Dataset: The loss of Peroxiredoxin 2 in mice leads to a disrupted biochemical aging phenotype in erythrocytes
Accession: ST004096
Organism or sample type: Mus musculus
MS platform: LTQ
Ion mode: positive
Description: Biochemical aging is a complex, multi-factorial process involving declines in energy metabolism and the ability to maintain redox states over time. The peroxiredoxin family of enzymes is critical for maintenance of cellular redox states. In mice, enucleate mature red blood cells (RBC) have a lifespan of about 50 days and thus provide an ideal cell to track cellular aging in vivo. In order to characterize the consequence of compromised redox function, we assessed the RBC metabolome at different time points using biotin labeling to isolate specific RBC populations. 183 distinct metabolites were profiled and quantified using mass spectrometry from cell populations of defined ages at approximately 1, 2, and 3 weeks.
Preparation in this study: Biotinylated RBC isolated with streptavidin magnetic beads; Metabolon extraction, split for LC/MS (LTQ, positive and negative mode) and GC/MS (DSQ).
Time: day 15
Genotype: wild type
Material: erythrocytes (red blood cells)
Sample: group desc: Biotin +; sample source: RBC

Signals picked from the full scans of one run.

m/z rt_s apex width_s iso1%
211.2 364 1.9e4 6 -
875.7 364 1.9e4 7 -
414.7 364 1.9e4 7 -
984.6 364 1.5e4 5 -
794.5 364 1.2e4 2 -
261.3 364 1.1e4 3 -
748.6 365 3.6e4 4 -
792.4 365 3.1e4 3 -
406.5 365 2.6e4 7 -
661.7 365 2.5e4 4 -
851.7 365 2.4e4 5 -
372.5 365 1.9e4 5 -
984.1 365 1.5e4 3 -
162.2 365 1.1e4 5 -
715.4 365 8.7e3 4 -
865.6 365 7.9e3 4 -
390.3 365 5.6e4 2 -
782.5 365 3.9e4 4 -
825.3 365 3.5e4 3 -
824.4 365 2.9e4 7 -
475.3 365 1.7e4 6 -
322.0 365 1.7e4 3 -
214.2 365 1.4e4 9 -
363.1 365 1.4e4 3 -
485.3 365 1.3e4 4 -
366.2 365 1.3e4 5 -
714.2 365 1.1e4 4 -
379.4 365 1.1e4 7 -
464.3 365 9.7e3 3 -
492.2 365 9.3e3 5 -
219.2 365 7.9e3 3 -
817.4 366 4.3e4 2 -
586.1 366 4.2e4 5 -
468.0 366 4.0e4 3 43
849.6 366 3.0e4 5 -
376.1 366 2.6e4 10 -
782.2 366 2.3e4 5 -
778.5 366 1.9e4 4 -
730.5 366 1.8e4 13 -
344.3 366 1.8e4 4 -
